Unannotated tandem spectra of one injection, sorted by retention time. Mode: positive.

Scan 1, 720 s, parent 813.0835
233.180 (100)
157.104 (65)
622.424 (60)
447.302 (59)
405.851 (58)
560.092 (57)
238.260 (53)
291.216 (52)
505.339 (52)
678.417 (50)
175.136 (49)
117.093 (48)
215.148 (43)
313.195 (42)
691.475 (42)
99.080 (39)
186.120 (39)
389.256 (38)
713.098 (38)
133.085 (35)
420.258 (35)
677.463 (35)
679.454 (35)
273.191 (34)
503.315 (34)
184.071 (34)
451.867 (34)
357.198 (33)

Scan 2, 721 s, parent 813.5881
505.343 (100)
137.105 (85)
447.292 (83)
164.924 (74)
207.995 (64)
563.374 (60)
117.090 (58)
178.125 (55)
384.781 (55)
634.422 (55)
791.226 (55)
376.704 (53)
481.279 (53)
737.499 (53)
466.347 (52)
721.508 (52)
157.100 (51)
382.913 (51)
564.371 (49)
300.885 (48)
448.289 (48)
679.475 (48)
176.140 (47)
177.014 (47)
513.332 (47)
184.071 (46)
255.166 (46)
331.210 (46)

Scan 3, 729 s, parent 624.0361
622.032 (100)
540.008 (15)
558.019 (6)
477.991 (5)
475.994 (4)
624.035 (3)
455.990 (3)
393.972 (3)

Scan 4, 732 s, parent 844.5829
844.582 (100)
117.089 (35)
621.430 (18)
842.893 (17)
389.245 (17)
447.299 (15)
680.464 (14)
157.123 (14)
597.355 (14)
646.684 (14)
679.465 (13)
135.097 (13)
430.189 (13)
799.519 (13)
187.974 (13)
391.250 (13)
445.269 (13)
184.068 (12)
386.763 (12)
633.156 (12)
181.904 (12)
186.122 (12)
648.862 (12)
584.385 (12)
752.444 (12)
795.555 (12)
412.901 (11)
738.506 (11)

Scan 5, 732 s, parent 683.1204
683.115 (100)
329.199 (33)
621.404 (32)
151.084 (29)
299.177 (28)
262.206 (25)
224.179 (24)
607.408 (24)
213.074 (24)
389.266 (23)
405.199 (23)
458.324 (23)
123.059 (22)
160.117 (22)
162.901 (22)
186.133 (22)
233.178 (22)
264.189 (22)
431.284 (21)
133.084 (21)
519.308 (21)
577.914 (21)
238.148 (21)
461.278 (21)
165.075 (20)
255.161 (20)
551.349 (20)
250.922 (20)

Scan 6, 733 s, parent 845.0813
845.077 (100)
737.475 (25)
291.217 (17)
621.426 (17)
679.463 (17)
157.121 (16)
563.376 (15)
843.078 (15)
505.339 (14)
117.093 (14)
136.111 (14)
159.126 (14)
239.039 (14)
389.255 (13)
719.506 (13)
493.340 (13)
487.335 (13)
684.517 (12)
157.101 (12)
505.688 (12)
267.027 (12)
515.229 (12)
177.143 (12)
108.083 (11)
157.082 (11)
190.904 (11)
447.296 (11)
568.537 (11)

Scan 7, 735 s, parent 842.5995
505.334 (100)
447.291 (63)
839.219 (62)
117.089 (58)
621.413 (47)
215.123 (44)
737.500 (43)
137.102 (37)
552.712 (37)
661.606 (37)
362.264 (36)
563.373 (36)
780.503 (36)
97.073 (35)
115.075 (35)
371.235 (32)
448.303 (32)
157.104 (31)
186.125 (31)
839.538 (31)
204.083 (30)
482.284 (30)
166.125 (30)
840.102 (29)
193.140 (28)
251.186 (28)
816.516 (28)
323.203 (28)

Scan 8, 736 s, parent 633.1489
633.148 (100)
301.059 (21)
358.061 (19)
357.069 (17)
356.076 (15)
524.356 (14)
341.022 (11)
225.065 (11)
298.092 (11)
371.261 (11)
286.005 (10)
545.376 (10)
223.063 (10)
355.071 (10)
387.232 (10)
612.912 (10)
376.711 (10)
226.046 (10)
629.757 (9)
193.034 (9)
299.065 (8)
173.093 (8)
551.164 (8)
217.050 (8)
224.070 (8)
271.234 (8)
124.117 (8)
302.062 (8)

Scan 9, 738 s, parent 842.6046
115.078 (100)
679.459 (91)
621.417 (74)
619.401 (72)
737.505 (72)
563.374 (69)
186.121 (63)
457.132 (63)
505.323 (62)
157.103 (61)
215.144 (61)
447.284 (59)
677.442 (54)
448.307 (53)
738.500 (53)
373.074 (50)
584.404 (50)
389.253 (48)
403.260 (48)
587.734 (48)
140.076 (47)
511.301 (46)
241.206 (45)
255.155 (45)
233.177 (45)
530.862 (45)
604.414 (45)
206.132 (44)

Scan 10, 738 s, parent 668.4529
668.447 (100)
410.253 (23)
467.324 (20)
175.133 (17)
497.818 (14)
468.305 (13)
607.401 (12)
117.100 (11)
447.321 (11)
101.095 (11)
158.959 (11)
519.347 (11)
380.740 (10)
481.393 (10)
157.125 (10)
185.898 (10)
284.815 (10)
453.344 (10)
587.381 (10)
345.248 (10)
420.225 (10)
649.439 (10)
438.797 (10)
591.517 (10)
275.148 (10)
276.232 (10)
313.195 (10)
432.756 (10)

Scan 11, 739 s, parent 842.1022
621.416 (100)
389.254 (93)
197.116 (81)
563.377 (68)
447.292 (67)
679.453 (66)
331.216 (65)
503.330 (65)
390.253 (58)
200.957 (58)
738.502 (57)
215.143 (56)
416.259 (55)
175.136 (50)
242.858 (46)
540.848 (46)
545.365 (44)
796.544 (44)
117.094 (43)
678.480 (42)
837.610 (42)
186.123 (42)
579.011 (42)
158.129 (41)
352.899 (41)
118.093 (40)
177.141 (40)
247.858 (39)

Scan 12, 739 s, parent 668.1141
668.111 (100)
505.328 (27)
439.291 (23)
321.200 (20)
177.117 (20)
410.259 (20)
404.907 (18)
507.310 (18)
579.188 (18)
453.286 (18)
337.232 (17)
167.094 (16)
286.842 (16)
366.204 (16)
594.854 (16)
271.234 (16)
326.832 (16)
340.269 (16)
447.289 (16)
506.336 (16)
157.132 (16)
197.108 (16)
441.299 (16)
413.895 (15)
528.327 (15)
533.357 (15)
563.339 (15)
99.078 (15)

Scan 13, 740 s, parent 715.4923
416.307 (100)
208.135 (73)
157.122 (71)
264.275 (70)
669.902 (60)
380.237 (59)
184.893 (56)
117.088 (55)
264.192 (55)
245.149 (52)
679.455 (52)
482.335 (51)
607.419 (51)
520.811 (50)
549.360 (50)
478.322 (50)
712.818 (50)
219.797 (49)
344.215 (49)
475.810 (49)
696.956 (49)
713.466 (49)
388.756 (48)
429.277 (48)
345.202 (47)
389.245 (47)
573.188 (47)
239.249 (46)

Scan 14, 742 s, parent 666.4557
157.120 (100)
177.117 (77)
507.315 (76)
504.821 (74)
624.410 (74)
437.774 (68)
389.212 (55)
209.145 (54)
109.098 (52)
663.785 (52)
466.698 (51)
621.416 (51)
587.948 (50)
207.209 (49)
271.226 (48)
419.228 (48)
497.323 (47)
162.904 (45)
184.073 (45)
229.111 (45)
257.136 (45)
663.941 (45)
411.263 (44)
662.506 (44)
663.434 (44)
184.889 (43)
352.219 (43)
430.773 (43)

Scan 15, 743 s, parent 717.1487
717.145 (100)
157.124 (56)
244.169 (52)
642.447 (49)
237.164 (43)
714.983 (43)
144.073 (42)
315.169 (41)
510.858 (41)
541.334 (40)
662.798 (39)
360.223 (38)
491.306 (37)
698.476 (37)
478.579 (37)
714.309 (36)
425.757 (35)
117.091 (35)
451.776 (34)
313.204 (34)
371.235 (34)
180.104 (32)
159.147 (32)
177.106 (32)
217.082 (32)
318.247 (32)
674.935 (31)
686.681 (31)

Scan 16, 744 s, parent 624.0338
622.030 (100)
540.005 (15)
477.989 (6)
558.016 (5)
455.987 (3)
475.992 (3)

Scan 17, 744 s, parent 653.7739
653.768 (100)
175.133 (21)
579.382 (20)
650.435 (20)
438.303 (20)
157.119 (16)
313.194 (14)
533.344 (13)
650.805 (13)
495.315 (13)
505.338 (12)
639.514 (12)
521.334 (12)
634.772 (12)
637.403 (11)
386.762 (11)
520.566 (11)
117.091 (11)
184.889 (11)
263.181 (11)
351.226 (10)
133.085 (10)
420.223 (10)
115.073 (9)
255.162 (9)
295.232 (9)
322.986 (9)
388.745 (9)

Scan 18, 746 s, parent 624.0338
622.030 (100)
540.006 (13)
477.988 (6)
558.016 (5)
475.993 (4)
393.970 (4)
624.031 (3)

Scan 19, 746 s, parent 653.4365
653.435 (100)
651.436 (33)
650.482 (23)
141.060 (21)
562.367 (19)
348.802 (18)
157.102 (18)
467.317 (18)
333.188 (17)
525.349 (16)
533.863 (15)
475.784 (14)
638.684 (14)
350.969 (14)
533.344 (14)
328.208 (14)
393.022 (14)
438.228 (14)
637.425 (14)
475.312 (13)
496.831 (13)
605.890 (13)
285.943 (13)
177.154 (12)
380.750 (12)
387.741 (12)
438.303 (12)
638.445 (12)

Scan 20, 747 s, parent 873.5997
873.604 (100)
679.456 (13)
175.129 (11)
587.095 (9)
815.867 (8)
720.496 (8)
198.239 (8)
620.726 (8)
871.293 (8)
313.194 (7)
682.455 (7)
215.147 (7)
564.378 (7)
244.173 (7)
752.807 (7)
505.318 (6)
506.778 (6)
621.418 (6)
157.100 (6)
164.093 (6)
273.188 (6)
386.257 (6)
187.093 (6)
437.183 (6)
563.614 (6)
786.479 (6)
186.120 (6)
395.915 (6)

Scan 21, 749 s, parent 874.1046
874.098 (100)
679.465 (12)
769.962 (12)
447.295 (9)
450.309 (9)
621.423 (8)
117.114 (8)
865.193 (8)
563.379 (7)
797.564 (7)
419.293 (6)
107.968 (6)
564.370 (6)
498.318 (6)
184.889 (6)
506.674 (6)
526.056 (6)
295.116 (6)
542.831 (6)
509.738 (6)
523.398 (6)
735.509 (6)
738.480 (6)
274.194 (6)
727.468 (6)
101.097 (5)
537.193 (5)
184.938 (5)

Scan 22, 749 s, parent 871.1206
117.089 (100)
563.369 (86)
621.417 (79)
560.457 (65)
186.122 (63)
505.330 (62)
679.446 (58)
447.296 (50)
216.147 (47)
159.140 (44)
331.206 (44)
796.547 (44)
583.344 (43)
657.965 (43)
734.285 (43)
814.888 (43)
235.157 (43)
680.455 (43)
448.294 (42)
593.264 (42)
215.155 (41)
332.973 (40)
814.843 (40)
506.347 (39)
635.434 (39)
680.151 (38)
806.016 (38)
108.084 (37)

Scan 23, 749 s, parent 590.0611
590.064 (100)
389.249 (28)
563.379 (27)
184.889 (27)
583.357 (26)
380.245 (23)
506.331 (23)
203.096 (22)
468.307 (20)
164.930 (19)
369.797 (17)
525.846 (16)
135.115 (16)
265.070 (16)
409.267 (15)
205.982 (15)
584.893 (15)
279.083 (15)
345.236 (14)
430.286 (14)
496.323 (14)
501.531 (14)
583.892 (14)
461.151 (14)
553.478 (14)
285.842 (13)
505.407 (13)
545.412 (13)

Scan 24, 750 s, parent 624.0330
622.028 (100)
540.005 (16)
477.987 (6)
558.014 (5)
475.992 (4)
393.970 (4)
455.987 (3)

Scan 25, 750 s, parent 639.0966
639.093 (100)
117.090 (31)
324.784 (24)
371.233 (22)
185.135 (21)
290.952 (21)
438.285 (21)
237.215 (20)
108.085 (20)
181.071 (20)
624.160 (20)
280.260 (19)
344.813 (19)
635.794 (19)
604.674 (18)
637.089 (18)
203.791 (18)
347.283 (18)
577.804 (18)
430.772 (17)
115.094 (17)
373.206 (17)
427.232 (17)
446.267 (17)
175.006 (16)
323.261 (16)
375.239 (16)
460.292 (16)

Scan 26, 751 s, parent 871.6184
621.408 (100)
563.378 (79)
206.133 (73)
389.248 (69)
679.451 (67)
738.493 (65)
175.134 (60)
159.136 (56)
814.222 (55)
157.105 (51)
285.808 (48)
215.149 (47)
233.173 (47)
494.743 (46)
273.699 (44)
332.232 (44)
795.533 (44)
737.497 (42)
153.089 (41)
796.580 (41)
291.219 (40)
689.655 (40)
677.412 (39)
814.556 (39)
117.087 (38)
214.136 (37)
191.132 (37)
753.476 (37)

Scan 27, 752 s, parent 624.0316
622.028 (100)
540.004 (13)
477.986 (4)
558.014 (4)
393.970 (3)
475.991 (3)

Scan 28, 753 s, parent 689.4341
687.455 (100)
687.798 (81)
377.171 (80)
405.198 (40)
285.245 (29)
686.934 (22)
313.277 (21)
378.176 (20)
177.120 (20)
257.207 (18)
314.274 (18)
652.934 (17)
172.114 (15)
433.234 (15)
184.886 (15)
281.270 (15)
359.158 (14)
184.068 (14)
195.145 (13)
115.079 (13)
657.947 (13)
605.428 (13)
685.704 (13)
686.716 (13)
555.885 (12)
124.080 (12)
377.130 (12)
665.444 (12)

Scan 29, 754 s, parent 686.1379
313.269 (100)
377.165 (92)
555.364 (63)
641.909 (58)
683.453 (57)
285.152 (52)
497.309 (52)
518.335 (51)
584.372 (51)
331.213 (50)
186.127 (49)
188.114 (49)
564.377 (49)
95.085 (48)
679.476 (48)
401.225 (46)
447.286 (45)
547.345 (45)
235.150 (44)
405.197 (44)
233.189 (43)
299.264 (43)
389.244 (43)
99.080 (42)
179.116 (42)
383.760 (42)
444.300 (42)
245.160 (41)

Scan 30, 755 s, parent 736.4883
736.483 (100)
157.123 (26)
505.340 (22)
304.269 (20)
367.213 (18)
405.246 (15)
244.166 (15)
571.064 (14)
679.459 (13)
734.588 (13)
645.424 (13)
135.094 (12)
572.715 (12)
657.927 (12)
540.860 (12)
96.928 (11)
253.162 (11)
433.273 (11)
464.270 (11)
539.353 (11)
541.318 (11)
157.099 (11)
330.254 (11)
380.244 (11)
539.846 (10)
607.412 (10)
192.071 (10)
371.175 (10)

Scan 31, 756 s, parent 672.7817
672.781 (100)
669.966 (34)
447.292 (19)
505.334 (16)
670.462 (14)
620.424 (13)
240.108 (13)
191.124 (12)
607.419 (12)
417.251 (11)
467.303 (11)
209.014 (10)
258.251 (10)
475.298 (10)
565.378 (10)
661.341 (9)
119.108 (9)
469.293 (9)
425.271 (9)
227.129 (9)
287.817 (9)
409.267 (9)
525.360 (9)
185.891 (8)
186.125 (8)
312.270 (8)
377.022 (8)
504.323 (8)

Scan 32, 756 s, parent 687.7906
687.785 (100)
377.170 (40)
313.273 (24)
405.202 (21)
157.119 (18)
157.102 (16)
158.091 (15)
133.084 (15)
406.205 (15)
623.391 (13)
391.188 (12)
257.205 (11)
284.813 (11)
672.995 (11)
190.912 (11)
371.244 (10)
185.894 (10)
309.176 (10)
352.199 (10)
622.427 (9)
117.097 (9)
487.329 (9)
389.249 (9)
215.156 (8)
547.373 (8)
613.362 (8)
202.027 (8)
101.057 (8)

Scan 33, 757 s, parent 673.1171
673.117 (100)
281.198 (13)
496.328 (13)
505.309 (13)
650.020 (13)
447.294 (12)
642.482 (12)
197.116 (12)
388.254 (12)
157.104 (11)
475.792 (11)
572.227 (11)
373.238 (11)
533.355 (11)
621.419 (11)
612.527 (10)
235.185 (10)
175.133 (10)
330.708 (10)
670.959 (10)
121.102 (10)
216.194 (10)
311.259 (10)
503.936 (9)
563.383 (9)
669.972 (9)
153.047 (9)
448.322 (9)

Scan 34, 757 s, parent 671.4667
669.459 (100)
389.245 (57)
505.336 (49)
438.780 (43)
671.475 (43)
285.245 (42)
563.379 (41)
668.450 (40)
351.732 (39)
657.455 (38)
313.274 (37)
398.255 (37)
443.816 (36)
330.201 (34)
233.176 (33)
579.381 (33)
109.102 (32)
299.264 (32)
427.912 (31)
153.166 (31)
392.899 (30)
205.149 (29)
273.189 (29)
371.255 (29)
385.143 (29)
459.307 (29)
483.822 (29)
592.891 (29)

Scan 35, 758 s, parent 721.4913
721.483 (100)
432.272 (36)
563.374 (25)
525.358 (24)
719.492 (24)
284.814 (23)
621.408 (23)
706.240 (22)
99.080 (19)
117.089 (19)
224.176 (19)
461.827 (18)
299.267 (18)
547.538 (18)
719.991 (18)
299.068 (18)
417.746 (17)
512.321 (17)
356.088 (17)
418.259 (17)
313.197 (16)
157.101 (16)
605.415 (15)
467.303 (15)
551.363 (15)
694.494 (15)
477.178 (15)
650.431 (15)

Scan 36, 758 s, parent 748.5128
748.513 (100)
177.125 (10)
157.121 (9)
365.204 (9)
674.440 (8)
168.107 (8)
302.191 (7)
221.151 (7)
178.120 (7)
198.976 (7)
254.130 (7)
263.191 (7)
422.209 (7)
490.315 (7)
746.307 (7)
303.167 (7)
211.205 (7)
445.294 (7)
115.078 (7)
308.307 (7)
425.319 (7)
101.059 (6)
257.169 (6)
491.073 (6)
244.166 (6)
247.057 (6)
543.319 (6)
680.474 (6)

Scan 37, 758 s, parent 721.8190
721.813 (100)
432.272 (18)
175.131 (16)
133.086 (16)
719.993 (16)
438.291 (15)
719.480 (15)
377.213 (14)
150.974 (13)
117.090 (13)
176.138 (13)
663.117 (13)
678.684 (13)
163.118 (12)
636.425 (12)
379.238 (11)
200.949 (11)
461.815 (11)
590.882 (11)
443.310 (11)
324.201 (10)
438.800 (10)
255.159 (10)
505.333 (10)
158.961 (10)
665.458 (10)
235.167 (9)
115.075 (9)

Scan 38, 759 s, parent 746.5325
157.122 (100)
721.822 (73)
511.835 (60)
146.092 (57)
395.247 (55)
353.235 (53)
321.265 (52)
467.335 (52)
371.231 (52)
533.377 (48)
329.013 (48)
722.137 (48)
158.130 (45)
239.157 (43)
309.171 (43)
331.251 (43)
331.197 (42)
245.945 (41)
445.302 (41)
524.835 (41)
703.504 (41)
206.134 (40)
247.242 (40)
351.249 (39)
151.101 (38)
447.321 (38)
712.543 (37)
274.174 (36)

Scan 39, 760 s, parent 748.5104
748.511 (100)
115.072 (18)
722.180 (15)
157.121 (12)
147.101 (11)
646.401 (10)
220.069 (9)
564.867 (9)
508.132 (9)
717.448 (9)
746.171 (9)
378.463 (8)
705.220 (8)
707.426 (8)
343.231 (8)
570.981 (8)
501.389 (8)
495.967 (8)
253.978 (8)
242.849 (8)
635.916 (8)
740.793 (8)
745.814 (8)
233.175 (7)
297.072 (7)
737.341 (7)
347.139 (7)
380.754 (7)

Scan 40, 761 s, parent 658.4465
658.443 (100)
467.301 (22)
175.133 (14)
424.267 (12)
166.134 (12)
172.105 (11)
550.357 (11)
505.330 (11)
447.292 (11)
389.244 (11)
488.809 (10)
130.081 (10)
453.305 (10)
191.133 (10)
107.085 (9)
197.115 (9)
201.127 (9)
117.093 (9)
130.101 (9)
115.073 (9)
298.275 (9)
464.852 (9)
586.806 (9)
656.427 (9)
108.085 (8)
583.936 (8)
234.182 (8)
482.319 (8)

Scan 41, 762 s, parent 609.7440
609.741 (100)
351.223 (21)
371.239 (18)
553.396 (16)
549.685 (14)
467.314 (14)
563.380 (13)
564.385 (12)
605.943 (12)
215.136 (12)
589.830 (12)
175.131 (11)
467.355 (11)
558.112 (11)
583.429 (11)
146.910 (10)
554.385 (10)
117.093 (10)
496.327 (10)
277.048 (10)
404.758 (10)
605.027 (9)
244.853 (9)
547.350 (9)

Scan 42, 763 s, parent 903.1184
903.123 (100)
679.462 (10)
506.328 (9)
447.287 (8)
853.589 (7)
621.420 (7)
648.806 (7)
235.162 (7)
102.068 (6)
436.915 (6)
648.424 (6)
256.160 (6)
709.006 (6)
720.969 (6)
159.141 (5)
389.255 (5)
157.106 (5)
313.195 (5)
848.889 (5)
850.206 (5)
314.215 (5)
622.420 (5)
186.125 (5)
766.512 (5)
428.034 (5)
795.514 (5)
102.100 (5)
175.131 (5)

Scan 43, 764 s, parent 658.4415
658.439 (100)
280.265 (25)
437.785 (24)
438.289 (23)
540.370 (23)
569.388 (22)
633.437 (22)
342.220 (22)
308.262 (22)
554.867 (21)
467.802 (21)
655.958 (21)
106.047 (20)
317.224 (20)
322.208 (20)
145.058 (20)
447.297 (20)
251.239 (19)
577.096 (19)
413.294 (18)
160.064 (18)
634.118 (18)
582.362 (18)
136.118 (17)
144.073 (17)
191.179 (17)
391.234 (17)
420.254 (17)

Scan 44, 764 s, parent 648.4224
648.422 (100)
396.217 (21)
467.299 (16)
117.090 (12)
115.073 (12)
553.682 (12)
453.307 (11)
591.721 (10)
643.747 (10)
379.189 (10)
299.249 (9)
219.159 (9)
187.120 (9)
505.352 (9)
397.215 (9)
419.260 (9)
644.401 (9)
422.281 (8)
178.898 (8)
135.117 (8)
380.747 (8)
322.238 (8)
395.744 (8)
583.347 (8)
273.202 (7)
160.109 (7)
373.229 (7)
466.284 (7)

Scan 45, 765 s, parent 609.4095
609.410 (100)
409.270 (19)
380.249 (18)
313.198 (15)
447.296 (15)
392.229 (14)
389.250 (14)
351.226 (14)
193.144 (13)
505.331 (13)
438.285 (13)
606.420 (11)
607.417 (11)
350.259 (11)
182.932 (10)
543.271 (10)
233.186 (10)
403.231 (10)
371.767 (10)
383.013 (10)
160.077 (10)
181.080 (10)
571.008 (10)
591.902 (10)
587.461 (9)
366.726 (9)
379.741 (9)
400.761 (9)

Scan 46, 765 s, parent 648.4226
648.423 (100)
396.215 (18)
505.325 (13)
197.119 (12)
339.296 (12)
410.234 (11)
108.084 (10)
395.756 (9)
337.700 (8)
397.243 (8)
372.258 (8)
205.999 (8)
446.734 (8)
627.427 (8)
429.281 (8)
357.290 (8)
431.790 (8)
193.991 (7)
302.837 (7)
473.312 (7)
205.146 (7)
375.236 (7)
458.296 (7)
583.901 (7)
173.113 (7)
467.803 (7)
511.852 (7)
544.352 (7)

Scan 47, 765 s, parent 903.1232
903.121 (100)
117.089 (14)
273.193 (13)
680.468 (13)
120.988 (12)
265.909 (12)
896.307 (11)
159.144 (10)
563.372 (10)
261.035 (9)
157.102 (8)
804.485 (8)
314.193 (8)
795.539 (8)
389.261 (7)
262.074 (7)
626.510 (7)
665.803 (7)
141.164 (7)
888.578 (7)
186.127 (7)
581.389 (7)
669.418 (7)
900.647 (7)
175.129 (7)
603.420 (7)
738.502 (7)
224.015 (7)

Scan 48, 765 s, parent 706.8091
706.805 (100)
410.259 (29)
115.073 (24)
200.952 (23)
468.295 (21)
623.413 (20)
387.274 (19)
659.098 (17)
526.344 (17)
658.434 (16)
390.257 (16)
133.089 (15)
121.109 (15)
255.160 (15)
648.113 (15)
159.134 (15)
175.139 (15)
303.194 (15)
649.443 (15)
420.113 (14)
551.363 (14)
150.095 (14)
176.146 (14)
328.208 (14)
389.249 (14)
295.198 (14)
431.283 (13)
437.279 (13)

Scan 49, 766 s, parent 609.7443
609.742 (100)
563.379 (13)
470.307 (13)
409.261 (12)
206.141 (12)
389.252 (11)
512.343 (11)
107.970 (11)
447.286 (11)
505.337 (10)
476.304 (9)
553.375 (9)
225.886 (9)
144.073 (9)
390.258 (8)
556.393 (8)
157.122 (8)
185.113 (8)
184.890 (8)
503.332 (8)
524.855 (8)
133.092 (7)
448.300 (7)
325.200 (7)
438.792 (7)
467.307 (7)
554.853 (7)
135.115 (7)

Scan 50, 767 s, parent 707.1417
707.140 (100)
117.088 (16)
563.491 (16)
333.194 (13)
467.803 (13)
107.086 (13)
449.270 (13)
187.125 (12)
667.688 (12)
704.657 (12)
681.484 (12)
395.249 (11)
177.119 (11)
290.209 (10)
353.216 (10)
205.143 (10)
621.415 (10)
668.692 (10)
142.945 (10)
151.147 (10)
620.164 (10)
175.129 (10)
176.132 (10)
229.074 (10)
284.813 (10)
285.818 (10)
185.900 (9)
429.283 (9)

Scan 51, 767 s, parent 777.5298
777.533 (100)
429.276 (15)
464.279 (15)
115.074 (11)
133.094 (11)
284.803 (11)
157.120 (10)
354.218 (10)
488.358 (10)
737.479 (10)
475.822 (9)
524.308 (9)
215.156 (9)
202.905 (9)
108.083 (8)
273.893 (8)
100.085 (8)
469.173 (8)
644.086 (8)
755.507 (8)
505.335 (8)
584.911 (8)
553.420 (8)
281.141 (7)
557.158 (7)
625.396 (7)
175.133 (7)
710.406 (7)

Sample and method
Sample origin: Homo sapiens
Instrument: maXis
Method: organic extract, maXis
Material: gastrointestinal mucosal biopsy or stool
Project: Human dataset
Accession: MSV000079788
